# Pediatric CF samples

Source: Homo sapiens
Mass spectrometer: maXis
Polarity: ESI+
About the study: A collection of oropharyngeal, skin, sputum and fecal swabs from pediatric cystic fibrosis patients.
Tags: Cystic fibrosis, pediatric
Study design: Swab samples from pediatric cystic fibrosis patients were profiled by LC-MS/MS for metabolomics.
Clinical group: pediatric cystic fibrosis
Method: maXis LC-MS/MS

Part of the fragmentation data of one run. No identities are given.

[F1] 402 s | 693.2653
365.134 , 100; 351.119 , 54; 366.138 , 23; 352.122 , 9; 133.081 , 4;
247.204 , 3; 89.057 , 3; 177.106 , 3; 367.146 , 2; 337.109 , 2;
163.073 , 2; 177.134 , 2; 363.179 , 2; 165.091 , 2; 613.360 , 2;
691.453 , 2; 353.109 , 2; 277.213 , 2; 291.231 , 2; 377.235 , 2;
693.268 , 1; 166.089 , 1; 292.232 , 1; 221.075 , 1; 345.176 , 1;
87.041 , 1; 283.168 , 1; 270.168 , 1; 349.175 , 1; 155.079 , 1;
302.191 , 1; 451.225 , 1; 352.194 , 1; 383.244 , 1; 206.101 , 1;
398.206 , 1

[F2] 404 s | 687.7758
177.109 , 100; 291.229 , 80; 247.198 , 60; 133.080 , 42; 345.184 , 37;
365.134 , 31; 477.190 , 30; 221.132 , 27; 155.098 , 22; 163.069 , 21;
219.117 , 21; 337.107 , 21; 327.192 , 20; 165.081 , 17; 657.255 , 17;
178.114 , 17; 131.066 , 17; 469.212 , 16; 147.071 , 16; 353.213 , 16;
451.236 , 15; 229.136 , 15; 175.090 , 14; 407.200 , 14; 687.769 , 14;
499.225 , 14; 351.118 , 14; 283.174 , 13; 89.052 , 13; 239.150 , 13;
273.214 , 13; 667.043 , 13; 232.091 , 12; 245.193 , 12; 262.127 , 12;
539.189 , 12

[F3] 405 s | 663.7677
351.118 , 100; 133.082 , 78; 337.102 , 77; 177.110 , 49; 291.230 , 44;
221.138 , 26; 352.120 , 18; 247.202 , 16; 89.054 , 15; 175.093 , 14;
292.233 , 13; 265.162 , 11; 338.107 , 11; 327.200 , 10; 165.087 , 9;
451.229 , 9; 495.256 , 9; 335.260 , 9; 131.066 , 8; 309.188 , 7;
178.113 , 7; 124.077 , 7; 222.138 , 7; 311.203 , 7; 273.220 , 6;
353.216 , 6; 283.171 , 6; 147.077 , 6; 199.119 , 6; 365.135 , 6;
210.112 , 5; 121.061 , 5; 117.089 , 5; 209.115 , 5; 188.097 , 5;
235.128 , 5

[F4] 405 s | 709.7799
365.137 , 100; 177.108 , 79; 133.083 , 71; 337.101 , 58; 291.229 , 54;
247.203 , 42; 221.135 , 31; 366.143 , 22; 131.064 , 20; 397.119 , 18;
165.087 , 17; 219.122 , 17; 335.249 , 15; 283.170 , 15; 127.146 , 14;
89.055 , 13; 311.203 , 13; 407.202 , 12; 289.256 , 11; 248.209 , 11;
178.111 , 11; 113.057 , 11; 239.149 , 11; 367.142 , 11; 175.092 , 10;
292.231 , 9; 222.132 , 9; 398.133 , 9; 147.077 , 9; 327.203 , 9;
451.232 , 9; 317.242 , 9; 273.221 , 8; 218.118 , 8; 393.129 , 8;
309.188 , 8

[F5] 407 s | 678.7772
365.133 , 100; 337.103 , 65; 366.139 , 25; 133.082 , 24; 177.109 , 24;
291.229 , 11; 338.104 , 9; 247.204 , 9; 221.135 , 7; 89.055 , 5;
175.090 , 5; 131.067 , 5; 367.142 , 4; 144.072 , 4; 147.076 , 4;
165.088 , 4; 347.159 , 4; 254.141 , 4; 451.232 , 3; 219.119 , 3;
327.202 , 3; 199.123 , 3; 351.118 , 3; 243.146 , 3; 255.154 , 3;
495.255 , 3; 210.114 , 3; 407.198 , 3; 209.118 , 2; 363.177 , 2;
188.101 , 2; 452.236 , 2; 292.234 , 2; 335.257 , 2; 355.225 , 2;
178.113 , 2

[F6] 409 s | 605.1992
133.111 , 100; 177.148 , 96; 291.295 , 66; 247.257 , 52; 221.184 , 31;
451.327 , 30; 89.075 , 29; 175.132 , 22; 495.363 , 22; 166.123 , 21;
165.125 , 20; 407.293 , 18; 209.160 , 17; 188.143 , 16; 232.179 , 16;
210.160 , 15; 121.087 , 15; 283.237 , 13; 292.299 , 13; 155.129 , 12;
131.096 , 11; 265.220 , 11; 144.104 , 11; 124.104 , 11; 117.114 , 10;
365.213 , 10; 248.260 , 10; 199.166 , 10; 219.169 , 9; 335.329 , 9;
363.254 , 9; 309.256 , 9; 539.396 , 8; 353.294 , 8; 147.109 , 8;
337.180 , 8

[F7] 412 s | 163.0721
105.030 , 100; 77.033 , 27; 106.033 , 13; 149.056 , 8; 134.094 , 7;
105.096 , 5

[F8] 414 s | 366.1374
366.138 , 100; 105.031 , 44; 201.002 , 17; 219.011 , 16; 165.079 , 12;
147.113 , 12; 220.064 , 12; 206.076 , 11; 205.156 , 9; 216.021 , 9;
183.113 , 8; 197.004 , 8; 331.230 , 8; 163.075 , 8; 233.076 , 8;
175.114 , 7; 182.993 , 7; 190.944 , 7

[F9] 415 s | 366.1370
105.029 , 100; 154.928 , 53; 366.139 , 38; 165.056 , 34; 267.045 , 29;
123.157 , 26; 219.006 , 26; 121.100 , 25; 215.013 , 24; 179.104 , 22;
169.097 , 21; 265.028 , 21; 163.025 , 20; 105.067 , 20; 205.074 , 20;
237.160 , 19; 173.056 , 19; 222.153 , 19; 330.066 , 18; 190.949 , 17

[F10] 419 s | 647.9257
337.103 , 100; 291.229 , 95; 133.082 , 94; 177.108 , 62; 247.205 , 56;
614.358 , 40; 165.087 , 31; 614.865 , 24; 292.230 , 23; 221.134 , 23;
121.061 , 21; 131.066 , 17; 335.256 , 17; 89.055 , 16; 209.115 , 15;
219.120 , 14; 255.154 , 13; 317.240 , 13; 283.176 , 13; 273.218 , 13;
235.130 , 11; 149.095 , 11; 175.091 , 10; 365.137 , 10; 625.353 , 10;
134.085 , 9; 265.163 , 9; 371.224 , 9; 193.117 , 9; 199.123 , 9;
353.226 , 9; 166.089 , 8; 338.106 , 8; 327.202 , 8; 289.251 , 8;
248.204 , 8

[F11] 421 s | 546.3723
133.082 , 100; 163.072 , 67; 177.110 , 61; 247.203 , 59; 291.229 , 56;
149.056 , 44; 121.061 , 36; 89.054 , 29; 221.137 , 24; 165.088 , 24;
131.067 , 21; 175.093 , 18; 283.173 , 17; 209.117 , 15; 134.087 , 13;
451.230 , 12; 292.232 , 12; 351.141 , 12; 147.076 , 11; 87.038 , 11;
273.219 , 10; 407.197 , 10; 255.157 , 9; 337.106 , 9; 397.244 , 9;
309.189 , 8; 166.089 , 8; 105.029 , 8; 539.280 , 8; 265.162 , 8;
155.098 , 8; 335.259 , 8; 317.246 , 7; 495.251 , 7; 353.211 , 7;
235.129 , 7

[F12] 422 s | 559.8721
133.082 , 100; 247.203 , 98; 291.230 , 78; 177.109 , 68; 121.061 , 53;
165.089 , 45; 89.055 , 31; 221.135 , 31; 209.115 , 21; 292.231 , 19;
149.094 , 17; 283.170 , 15; 248.205 , 15; 147.076 , 13; 451.228 , 12;
135.075 , 11; 386.099 , 11; 265.164 , 11; 191.106 , 11; 131.066 , 11;
407.202 , 10; 163.072 , 10; 365.137 , 9; 495.250 , 9; 539.292 , 9;
239.144 , 9; 273.219 , 9; 317.242 , 9; 134.081 , 8; 166.088 , 8;
261.221 , 8; 309.186 , 8; 255.159 , 8; 526.301 , 8; 193.119 , 8;
235.131 , 8

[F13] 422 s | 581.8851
133.082 , 100; 177.109 , 60; 291.230 , 42; 247.201 , 35; 165.087 , 21;
121.061 , 18; 134.087 , 16; 548.314 , 15; 147.075 , 14; 283.170 , 13;
89.055 , 13; 221.137 , 12; 209.116 , 12; 362.127 , 11; 175.094 , 11;
292.231 , 10; 273.214 , 10; 407.198 , 9; 327.212 , 8; 193.121 , 8;
451.225 , 8; 163.069 , 8; 191.104 , 8; 248.212 , 7; 335.252 , 7;
219.123 , 7; 315.179 , 7; 487.149 , 6; 305.239 , 6; 289.251 , 6;
149.092 , 6; 363.130 , 6; 299.187 , 6; 199.123 , 6; 495.258 , 5;
261.220 , 5

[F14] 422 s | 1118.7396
1118.739 , 100; 133.082 , 30; 177.110 , 19; 131.065 , 12; 291.231 , 11;
175.093 , 11; 1101.702 , 10; 441.268 , 9; 221.132 , 7; 191.104 , 7;
335.256 , 7; 1102.718 , 6; 775.277 , 6; 87.041 , 6; 247.202 , 5;
292.235 , 5; 211.130 , 5; 89.051 , 4; 379.283 , 4; 365.131 , 4;
309.185 , 4; 265.167 , 4; 371.224 , 4; 255.159 , 4; 219.118 , 4;
239.150 , 3; 263.148 , 3; 117.086 , 3; 776.317 , 3; 201.106 , 3;
1103.711 , 3; 134.084 , 3; 333.236 , 3; 353.214 , 3; 397.232 , 3;
147.069 , 3

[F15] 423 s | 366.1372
366.137 , 100; 105.029 , 35; 243.096 , 14; 163.071 , 12; 106.032 , 11;
165.079 , 7; 219.006 , 6; 107.038 , 5; 105.063 , 5; 200.999 , 5;
182.972 , 5; 133.097 , 4; 129.061 , 4; 164.076 , 4; 160.128 , 4;
335.194 , 3; 135.076 , 3; 119.084 , 3; 135.042 , 3; 244.100 , 3;
191.103 , 2; 250.135 , 2

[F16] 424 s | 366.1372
366.138 , 100; 105.030 , 75; 243.097 , 31; 163.071 , 30; 106.034 , 9;
145.097 , 9; 164.079 , 9; 201.003 , 9; 215.023 , 9; 165.058 , 8;
108.041 , 7; 145.023 , 7; 109.041 , 7; 179.999 , 6; 178.994 , 6;
112.110 , 6; 238.024 , 6; 102.063 , 6; 168.132 , 6; 205.006 , 5;
107.083 , 5; 167.084 , 5; 168.979 , 5; 180.998 , 4; 161.987 , 4;
297.987 , 4; 179.971 , 4

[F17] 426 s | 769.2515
427.104 , 100; 445.115 , 47; 428.109 , 28; 365.137 , 14; 446.120 , 10;
399.109 , 8; 366.139 , 5; 429.109 , 5; 133.082 , 5; 381.096 , 4;
177.112 , 3; 163.074 , 3; 447.119 , 3; 131.065 , 3; 323.079 , 3;
283.168 , 3; 291.230 , 2; 305.248 , 2; 431.096 , 2; 427.046 , 2;
767.540 , 2; 89.056 , 2; 134.085 , 2; 750.505 , 2; 147.079 , 2;
583.352 , 2; 105.029 , 2; 87.044 , 2; 351.256 , 2; 417.122 , 2;
423.128 , 2; 400.109 , 2; 221.136 , 1; 427.350 , 1; 137.100 , 1;
175.090 , 1

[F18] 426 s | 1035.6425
1035.643 , 100; 691.313 , 42; 692.314 , 21; 693.320 , 18; 1031.697 , 13;
709.329 , 10; 1032.699 , 9; 694.321 , 6; 693.408 , 5; 710.338 , 5;
365.133 , 4; 711.332 , 4; 736.271 , 3; 695.320 , 3; 1033.597 , 3;
707.312 , 3; 292.231 , 3; 1033.687 , 3; 291.232 , 3; 368.193 , 2;
417.137 , 2; 692.608 , 2; 722.337 , 2; 161.114 , 2; 117.126 , 2;
243.023 , 2; 696.430 , 2; 335.257 , 2; 692.208 , 2; 737.268 , 2;
739.293 , 2; 742.476 , 2; 864.532 , 2; 149.088 , 2; 587.277 , 2;
653.415 , 2

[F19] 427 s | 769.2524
427.105 , 100; 445.114 , 48; 428.108 , 24; 446.120 , 17; 399.110 , 13;
365.134 , 10; 291.227 , 7; 366.139 , 6; 163.072 , 5; 133.082 , 5;
381.102 , 5; 447.117 , 4; 430.073 , 4; 177.107 , 4; 767.531 , 3;
417.125 , 3; 323.070 , 3; 766.527 , 2; 429.108 , 2; 247.202 , 2;
283.025 , 2; 147.079 , 2; 221.132 , 2; 261.214 , 2; 211.124 , 2;
675.327 , 2; 750.510 , 2; 509.391 , 2; 215.017 , 2; 430.116 , 2;
292.234 , 2; 165.089 , 2; 427.727 , 2; 265.159 , 2; 421.731 , 2;
475.215 , 2

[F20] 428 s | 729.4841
383.112 , 100; 727.459 , 95; 729.477 , 60; 133.081 , 47; 305.246 , 43;
177.111 , 43; 384.112 , 37; 365.136 , 34; 227.125 , 26; 89.058 , 20;
237.131 , 19; 262.226 , 17; 388.309 , 17; 389.265 , 16; 261.215 , 15;
384.349 , 15; 517.388 , 14; 696.439 , 13; 265.161 , 13; 727.932 , 13;
256.162 , 13; 300.158 , 12; 384.717 , 12; 127.143 , 12; 385.120 , 12;
235.134 , 11; 720.985 , 11; 387.276 , 11; 362.125 , 11; 385.216 , 11;
547.339 , 11; 434.043 , 11; 309.202 , 11; 385.169 , 10; 239.163 , 10;
727.539 , 10

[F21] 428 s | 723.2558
381.108 , 100; 382.111 , 26; 184.069 , 10; 383.108 , 9; 133.082 , 6;
365.136 , 6; 291.231 , 4; 247.201 , 3; 163.072 , 3; 721.446 , 2;
89.055 , 2; 177.112 , 2; 165.088 , 2; 305.245 , 2; 705.472 , 2;
379.152 , 1; 149.091 , 1; 121.061 , 1; 366.141 , 1; 147.077 , 1;
445.105 , 1; 383.703 , 1; 384.108 , 1; 261.210 , 1; 159.117 , 1;
185.071 , 1; 311.159 , 1

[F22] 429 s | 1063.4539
721.308 , 100; 739.316 , 66; 722.308 , 36; 740.319 , 19; 723.310 , 7;
1059.699 , 7; 1060.699 , 6; 1061.704 , 6; 741.328 , 6; 365.135 , 5;
742.334 , 3; 721.585 , 3; 722.160 , 3; 707.290 , 3; 724.310 , 2;
721.543 , 2; 366.141 , 2; 721.437 , 2; 385.166 , 2; 725.341 , 2;
725.276 , 2; 723.586 , 2; 762.339 , 2; 449.277 , 2; 742.035 , 2;
663.962 , 2; 721.509 , 2; 951.371 , 2; 224.136 , 2; 722.540 , 1;
779.330 , 1; 89.056 , 1; 689.416 , 1; 709.312 , 1; 721.757 , 1;
738.081 , 1

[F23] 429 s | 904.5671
904.565 , 100; 115.068 , 9; 365.132 , 7; 901.549 , 6; 572.745 , 6;
512.225 , 5; 315.287 , 5; 143.079 , 5; 385.145 , 5; 575.305 , 5;
369.237 , 5; 561.341 , 5; 221.130 , 5; 79.052 , 4; 399.249 , 4;
177.117 , 4; 193.124 , 4; 402.328 , 4; 182.061 , 4; 376.149 , 4;
727.422 , 4; 490.235 , 4; 434.671 , 4; 562.919 , 4; 655.802 , 4;
205.126 , 4; 418.747 , 4; 113.126 , 4; 501.780 , 4; 902.607 , 4;
245.235 , 4; 415.232 , 4; 522.664 , 4; 558.229 , 4; 902.574 , 3;
301.204 , 3

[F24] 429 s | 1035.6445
1035.639 , 100; 691.311 , 17; 695.326 , 15; 692.328 , 14; 710.328 , 14;
693.325 , 13; 365.121 , 13; 1032.674 , 11; 553.203 , 9; 709.324 , 9;
690.406 , 9; 693.404 , 8; 737.296 , 7; 722.312 , 7; 247.203 , 7;
711.332 , 6; 245.104 , 6; 177.107 , 6; 273.220 , 6; 1003.101 , 5;
161.089 , 5; 739.307 , 5; 472.279 , 5; 534.736 , 5; 665.318 , 5;
1031.647 , 5; 113.130 , 5; 133.089 , 5; 675.282 , 5; 735.335 , 5;
1033.636 , 5; 308.668 , 5; 354.663 , 5; 385.166 , 5; 243.090 , 4;
589.296 , 4

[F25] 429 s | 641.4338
163.073 , 100; 639.402 , 88; 133.083 , 71; 365.136 , 49; 177.107 , 44;
89.055 , 34; 175.092 , 27; 261.218 , 25; 131.068 , 21; 639.307 , 21;
305.245 , 20; 639.876 , 19; 221.139 , 19; 627.462 , 18; 209.113 , 17;
425.341 , 17; 247.200 , 15; 297.155 , 14; 211.126 , 14; 164.078 , 13;
459.280 , 13; 147.077 , 12; 165.086 , 12; 641.426 , 11; 521.329 , 10;
632.916 , 10; 327.207 , 10; 583.461 , 10; 195.118 , 9; 496.266 , 9;
292.235 , 9; 451.328 , 9; 221.247 , 9; 383.112 , 9; 241.067 , 9;
563.857 , 9

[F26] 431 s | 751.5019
751.512 , 100; 411.129 , 43; 133.082 , 42; 365.134 , 35; 177.108 , 34;
749.502 , 30; 291.231 , 21; 305.250 , 20; 221.135 , 20; 749.450 , 20;
409.166 , 17; 412.128 , 15; 327.202 , 14; 175.094 , 14; 89.054 , 12;
265.159 , 9; 117.087 , 9; 748.565 , 9; 318.709 , 9; 335.261 , 9;
411.201 , 8; 211.130 , 8; 413.123 , 8; 747.570 , 8; 210.114 , 8;
306.252 , 7; 409.243 , 7; 410.158 , 7; 473.187 , 6; 749.952 , 6;
292.230 , 6; 409.270 , 6; 583.352 , 6; 730.523 , 6; 340.223 , 6;
134.093 , 6

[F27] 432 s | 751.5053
409.159 , 100; 747.568 , 58; 133.081 , 55; 749.503 , 52; 748.576 , 41;
749.438 , 41; 411.123 , 38; 177.108 , 36; 410.163 , 32; 291.230 , 32;
365.130 , 30; 221.135 , 26; 165.088 , 20; 131.066 , 18; 219.121 , 17;
432.219 , 17; 248.206 , 16; 731.540 , 15; 732.553 , 14; 366.143 , 14;
412.129 , 14; 261.222 , 14; 178.114 , 11; 548.332 , 11; 243.287 , 11;
749.567 , 11; 401.876 , 11; 748.412 , 10; 247.199 , 10; 747.423 , 10;
411.217 , 9; 227.125 , 9; 253.142 , 9; 625.371 , 9; 175.095 , 8;
89.082 , 8

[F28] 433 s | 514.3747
133.081 , 100; 362.128 , 66; 503.136 , 43; 301.106 , 43; 221.132 , 39;
177.109 , 37; 89.055 , 31; 105.030 , 21; 283.177 , 17; 163.072 , 15;
363.130 , 15; 175.096 , 13; 265.159 , 13; 512.337 , 10; 399.113 , 10;
505.134 , 10; 364.125 , 10; 144.075 , 10; 289.162 , 10; 271.259 , 9;
504.152 , 9; 227.235 , 9; 301.271 , 9; 183.207 , 9; 342.208 , 9;
415.258 , 9; 121.058 , 8; 223.202 , 8; 504.314 , 8; 495.398 , 8

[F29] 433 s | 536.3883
177.109 , 100; 133.081 , 96; 362.124 , 93; 163.071 , 61; 105.029 , 49;
301.107 , 47; 363.130 , 43; 221.136 , 40; 521.145 , 37; 503.138 , 35;
283.169 , 31; 365.131 , 31; 265.162 , 24; 134.083 , 22; 271.261 , 18;
309.195 , 18; 165.090 , 18; 239.149 , 17; 166.086 , 16; 117.088 , 15;
249.095 , 15; 121.058 , 14; 333.178 , 13; 534.363 , 13; 191.057 , 12;
441.267 , 12; 124.075 , 12; 533.344 , 12; 113.056 , 12; 327.200 , 12;
175.090 , 11; 399.106 , 11; 127.143 , 11; 281.172 , 10; 167.079 , 10;
503.314 , 10

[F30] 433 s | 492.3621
133.081 , 100; 177.109 , 43; 89.055 , 25; 178.113 , 16; 283.174 , 16;
337.203 , 14; 481.277 , 12; 219.117 , 11; 415.246 , 10; 117.087 , 10;
221.133 , 10; 239.152 , 10; 111.116 , 9; 365.138 , 9; 184.214 , 9;
490.305 , 9; 327.118 , 9; 289.155 , 8; 233.169 , 8; 375.199 , 8;
423.319 , 8; 163.060 , 8; 243.046 , 8; 333.179 , 8; 89.086 , 8;
100.083 , 8; 222.137 , 8; 476.364 , 8; 362.129 , 8; 123.077 , 8;
150.061 , 8; 475.341 , 7; 201.109 , 7

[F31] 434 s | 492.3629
133.081 , 100; 177.109 , 87; 89.055 , 37; 144.073 , 22; 221.134 , 19;
179.107 , 17; 283.169 , 14; 241.207 , 14; 377.240 , 13; 163.070 , 13;
87.039 , 13; 333.188 , 13; 175.133 , 12; 183.206 , 12; 97.098 , 12;
289.166 , 11; 490.826 , 11; 105.029 , 11; 254.151 , 10; 374.204 , 10;
350.211 , 10; 113.127 , 10; 147.114 , 10; 419.233 , 9; 331.226 , 9;
135.084 , 9; 199.096 , 9; 265.166 , 9; 195.122 , 9; 263.230 , 9;
437.233 , 9; 103.067 , 9; 127.144 , 9; 252.061 , 9; 427.327 , 8;
375.192 , 8

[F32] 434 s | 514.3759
133.081 , 100; 177.109 , 53; 163.073 , 28; 283.176 , 20; 221.139 , 20;
362.124 , 17; 239.146 , 15; 327.194 , 14; 173.073 , 10; 183.204 , 10;
495.394 , 10; 105.029 , 10; 178.113 , 9; 155.096 , 9; 175.090 , 9;
333.188 , 9; 375.194 , 9; 257.246 , 8; 503.140 , 8; 111.113 , 8;
309.196 , 7; 506.357 , 7; 423.359 , 7; 232.130 , 7; 363.142 , 7;
481.259 , 7; 365.147 , 6; 195.116 , 6; 89.055 , 6; 141.161 , 6;
507.126 , 6; 294.151 , 6; 265.175 , 6; 117.088 , 6

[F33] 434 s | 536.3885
133.082 , 100; 177.110 , 71; 362.126 , 53; 221.139 , 24; 301.106 , 22;
163.070 , 21; 503.145 , 20; 89.056 , 20; 164.076 , 16; 155.097 , 15;
521.160 , 13; 85.098 , 13; 533.365 , 13; 144.068 , 12; 149.054 , 12;
131.070 , 12; 193.085 , 11; 333.194 , 11; 239.150 , 11; 195.121 , 11;
302.107 , 11; 265.164 , 10; 399.112 , 10; 481.250 , 10; 227.233 , 9;
499.344 , 9; 283.174 , 9; 163.108 , 9; 519.341 , 9; 241.214 , 9;
285.156 , 9; 363.129 , 8; 534.352 , 8; 525.296 , 8; 487.157 , 8;
527.860 , 8

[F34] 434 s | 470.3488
133.082 , 100; 177.109 , 66; 468.298 , 22; 221.138 , 19; 89.055 , 19;
283.172 , 16; 149.054 , 15; 117.086 , 15; 163.070 , 13; 195.119 , 12;
411.123 , 11; 233.116 , 11; 178.121 , 11; 131.064 , 10; 155.095 , 10;
87.040 , 10; 366.141 , 10; 259.125 , 9; 144.068 , 9; 283.094 , 9;
134.084 , 8; 183.215 , 8; 278.220 , 8; 458.298 , 8; 289.164 , 8;
414.307 , 8; 365.196 , 7; 299.062 , 7; 297.131 , 7

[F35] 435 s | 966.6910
966.690 , 100; 177.107 , 50; 133.082 , 46; 117.088 , 20; 183.204 , 16;
950.672 , 15; 271.260 , 15; 397.242 , 12; 95.045 , 11; 134.085 , 11;
175.090 , 11; 265.164 , 11; 163.072 , 10; 949.670 , 10; 309.185 , 10;
161.113 , 10; 489.256 , 9; 223.153 , 9; 963.628 , 9; 111.113 , 9;
415.248 , 9; 449.290 , 9; 327.198 , 8; 379.230 , 8; 219.119 , 8;
221.143 , 7; 399.220 , 7; 679.304 , 7; 155.101 , 7; 459.765 , 7;
197.133 , 7; 315.291 , 7; 365.132 , 7; 175.126 , 7; 579.805 , 7;
159.106 , 7

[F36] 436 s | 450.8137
133.082 , 100; 177.113 , 41; 433.193 , 31; 89.055 , 30; 239.105 , 22;
241.216 , 22; 283.093 , 22; 221.143 , 21; 333.186 , 15; 233.078 , 13;
134.084 , 12; 265.165 , 11; 239.069 , 11; 178.118 , 10; 337.196 , 9;
247.138 , 9; 163.072 , 9; 434.194 , 9; 258.098 , 8; 355.210 , 8;
365.144 , 8; 287.147 , 8; 284.175 , 8; 263.195 , 8; 131.072 , 8;
130.041 , 8; 415.171 , 8

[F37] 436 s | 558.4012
133.082 , 100; 177.108 , 93; 163.073 , 87; 149.057 , 63; 193.083 , 50;
221.133 , 47; 89.055 , 39; 365.157 , 36; 549.885 , 22; 183.207 , 21;
261.109 , 20; 449.366 , 17; 419.387 , 17; 327.197 , 17; 227.233 , 15;
281.169 , 14; 105.027 , 14; 144.072 , 14; 543.470 , 14; 188.101 , 14;
166.086 , 13; 283.179 , 13; 271.262 , 13; 265.158 , 13; 539.399 , 13;
333.184 , 13; 371.223 , 12; 102.065 , 12; 200.121 , 11; 113.129 , 11;
433.414 , 11; 121.062 , 11; 175.098 , 11; 289.165 , 10; 135.105 , 10;
209.150 , 10

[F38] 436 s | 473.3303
133.081 , 100; 177.109 , 72; 221.138 , 45; 89.055 , 37; 471.133 , 36;
419.222 , 32; 283.177 , 30; 261.107 , 26; 289.167 , 23; 443.290 , 21;
343.219 , 19; 289.120 , 18; 377.215 , 17; 443.777 , 17; 451.203 , 17;
199.121 , 16; 463.252 , 14; 413.280 , 14; 265.174 , 13; 179.107 , 13;
373.205 , 13; 442.797 , 13; 333.204 , 13; 449.173 , 12; 195.118 , 12;
102.066 , 12

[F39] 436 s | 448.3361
283.096 , 100; 133.083 , 81; 177.109 , 77; 89.055 , 52; 446.304 , 34;
433.188 , 29; 124.075 , 25; 221.139 , 25; 163.074 , 25; 239.113 , 23;
415.177 , 23; 223.156 , 22; 433.221 , 19; 207.056 , 18; 437.274 , 17;
415.253 , 17; 315.264 , 17; 210.118 , 17; 437.232 , 17; 240.131 , 16;
102.063 , 16; 276.157 , 16; 351.196 , 16; 265.172 , 16; 291.232 , 15;
195.123 , 15; 399.271 , 15; 259.064 , 15; 431.322 , 15; 446.358 , 15;
159.103 , 15; 349.194 , 15; 142.090 , 14; 145.099 , 14; 166.085 , 14;
397.695 , 14

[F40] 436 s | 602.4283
365.134 , 100; 366.138 , 20; 261.106 , 18; 177.108 , 12; 133.083 , 12;
89.055 , 5; 301.141 , 5; 188.103 , 4; 283.168 , 4; 321.237 , 3;
144.078 , 3; 221.136 , 3; 367.329 , 3; 316.290 , 3; 599.850 , 2;
385.343 , 2; 600.391 , 2; 227.128 , 2; 309.180 , 2; 600.474 , 2;
368.139 , 2; 134.082 , 2; 222.137 , 2; 262.109 , 2; 583.445 , 2;
131.068 , 2; 415.260 , 2; 146.099 , 2; 366.101 , 2; 305.248 , 2;
367.140 , 2; 315.287 , 2; 163.072 , 2; 175.091 , 2; 386.341 , 2;
193.118 , 2
